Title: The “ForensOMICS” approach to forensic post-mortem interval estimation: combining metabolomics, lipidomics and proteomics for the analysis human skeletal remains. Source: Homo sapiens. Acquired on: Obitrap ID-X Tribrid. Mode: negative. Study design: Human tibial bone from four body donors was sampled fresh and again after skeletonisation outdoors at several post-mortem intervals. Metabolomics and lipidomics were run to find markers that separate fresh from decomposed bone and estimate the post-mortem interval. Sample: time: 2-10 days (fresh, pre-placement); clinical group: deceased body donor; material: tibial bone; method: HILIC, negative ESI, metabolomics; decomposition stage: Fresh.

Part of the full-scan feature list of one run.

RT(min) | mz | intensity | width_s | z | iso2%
1.64 | 786.376 | 7.3e4 | 5 | - | -
1.64 | 637.294 | 7.1e4 | 5 | - | -
1.64 | 596.266 | 7.0e4 | 2 | - | -
1.64 | 554.257 | 7.0e4 | 4 | - | -
1.64 | 669.320 | 6.9e4 | 6 | - | -
1.64 | 391.210 | 6.2e4 | 7 | - | -
1.64 | 356.156 | 6.1e4 | 5 | - | -
1.64 | 766.372 | 5.7e4 | 4 | - | -
1.64 | 499.213 | 5.0e4 | 6 | - | -
1.64 | 539.206 | 4.4e4 | 4 | - | -
1.65 | 518.223 | 1.9e5 | 4 | - | -
1.65 | 582.287 | 1.9e5 | 4 | - | -
1.65 | 497.235 | 1.8e5 | 5 | - | -
1.65 | 547.250 | 1.6e5 | 5 | - | -
1.65 | 441.209 | 1.5e5 | 5 | - | -
1.65 | 509.271 | 1.5e5 | 11 | - | -
1.65 | 387.113 | 1.4e5 | 5 | - | -
1.65 | 471.219 | 1.4e5 | 3 | - | -
1.65 | 439.230 | 1.3e5 | 8 | - | -
1.65 | 493.240 | 1.3e5 | 8 | - | -
1.65 | 365.195 | 1.2e5 | 4 | - | -
1.65 | 465.208 | 1.2e5 | 5 | - | -
1.65 | 483.219 | 1.2e5 | 7 | - | -
1.65 | 428.177 | 1.2e5 | 5 | - | -
1.65 | 443.225 | 1.2e5 | 5 | - | -
1.65 | 515.245 | 1.1e5 | 6 | - | -
1.65 | 441.159 | 1.1e5 | 4 | - | -
1.65 | 453.209 | 1.1e5 | 10 | - | -
1.65 | 600.298 | 1.0e5 | 6 | - | -
1.65 | 424.182 | 1.0e5 | 6 | - | -
1.65 | 413.216 | 1.0e5 | 11 | - | -
1.65 | 667.306 | 1.0e5 | 6 | - | -
1.65 | 383.206 | 1.0e5 | 8 | - | -
1.65 | 683.334 | 9.7e4 | 2 | - | -
1.65 | 555.239 | 9.6e4 | 5 | - | -
1.65 | 611.312 | 9.4e4 | 8 | - | -
1.65 | 393.226 | 9.4e4 | 6 | - | -
1.65 | 359.206 | 9.4e4 | 6 | - | -
1.65 | 484.202 | 9.4e4 | 4 | - | -
1.65 | 501.231 | 9.0e4 | 7 | - | -
1.65 | 580.271 | 8.7e4 | 8 | - | -
1.65 | 651.310 | 8.7e4 | 8 | - | -
1.65 | 495.219 | 8.7e4 | 6 | - | -
1.65 | 552.240 | 8.6e4 | 5 | - | -
1.65 | 622.353 | 8.6e4 | 10 | - | -
1.65 | 459.220 | 8.6e4 | 8 | - | -
1.65 | 425.215 | 8.6e4 | 9 | - | -
1.65 | 624.297 | 8.5e4 | 7 | 1 | -
1.65 | 584.267 | 8.5e4 | 4 | - | -
1.65 | 752.356 | 8.3e4 | 6 | - | -
1.65 | 482.185 | 8.2e4 | 2 | - | -
1.65 | 399.200 | 8.2e4 | 9 | - | -
1.65 | 623.313 | 7.8e4 | 7 | - | -
1.65 | 738.378 | 7.8e4 | 7 | - | -
1.65 | 754.372 | 7.5e4 | 4 | - | -
1.65 | 724.361 | 7.4e4 | 7 | - | -
1.65 | 371.205 | 7.4e4 | 8 | - | -
1.65 | 486.218 | 7.2e4 | 3 | - | -
1.65 | 423.199 | 7.2e4 | 9 | - | -
1.65 | 750.379 | 7.1e4 | 5 | - | -
1.65 | 485.199 | 7.1e4 | 4 | - | -
1.65 | 740.357 | 6.9e4 | 8 | - | -
1.65 | 357.190 | 6.9e4 | 10 | - | -
1.65 | 488.212 | 6.9e4 | 4 | - | -
1.65 | 409.221 | 6.8e4 | 5 | - | -
1.65 | 784.361 | 6.7e4 | 7 | - | -
1.65 | 386.166 | 6.2e4 | 2 | - | -
1.65 | 611.278 | 5.4e4 | 4 | - | -
1.65 | 765.388 | 5.2e4 | 4 | - | -
1.65 | 679.302 | 5.0e4 | 5 | - | -
1.66 | 396.187 | 2.3e5 | 8 | - | -
1.66 | 511.250 | 2.0e5 | 7 | - | -
1.66 | 467.224 | 1.9e5 | 7 | - | -
1.66 | 490.229 | 1.9e5 | 7 | 1 | -
1.66 | 499.250 | 1.7e5 | 5 | - | -
1.66 | 400.182 | 1.2e5 | 5 | - | -
1.66 | 527.245 | 1.1e5 | 9 | - | -
1.66 | 487.251 | 1.1e5 | 9 | - | -
1.66 | 442.192 | 1.1e5 | 6 | - | -
1.66 | 509.235 | 1.0e5 | 6 | - | -
1.66 | 538.262 | 9.8e4 | 7 | - | -
1.66 | 655.341 | 9.7e4 | 6 | - | -
1.66 | 570.288 | 9.7e4 | 8 | - | -
1.66 | 439.194 | 9.6e4 | 6 | - | -
1.66 | 479.224 | 9.2e4 | 6 | - | -
1.66 | 430.192 | 9.1e4 | 6 | - | -
1.66 | 410.166 | 9.1e4 | 6 | - | -
1.66 | 550.261 | 9.0e4 | 4 | - | -
1.66 | 454.192 | 7.9e4 | 6 | - | -
1.66 | 373.200 | 7.8e4 | 3 | - | -
1.66 | 385.221 | 7.3e4 | 8 | - | -
1.66 | 566.256 | 7.1e4 | 8 | - | -
1.66 | 371.242 | 6.9e4 | 8 | - | -
1.66 | 696.333 | 6.8e4 | 5 | - | -
1.66 | 413.165 | 6.6e4 | 4 | - | -
1.66 | 563.244 | 6.3e4 | 6 | - | -
1.66 | 470.186 | 6.2e4 | 4 | - | -
1.66 | 720.368 | 4.7e4 | 7 | - | -
1.67 | 444.971 | 1.9e5 | 5 | - | -
1.67 | 412.182 | 1.6e5 | 6 | - | -
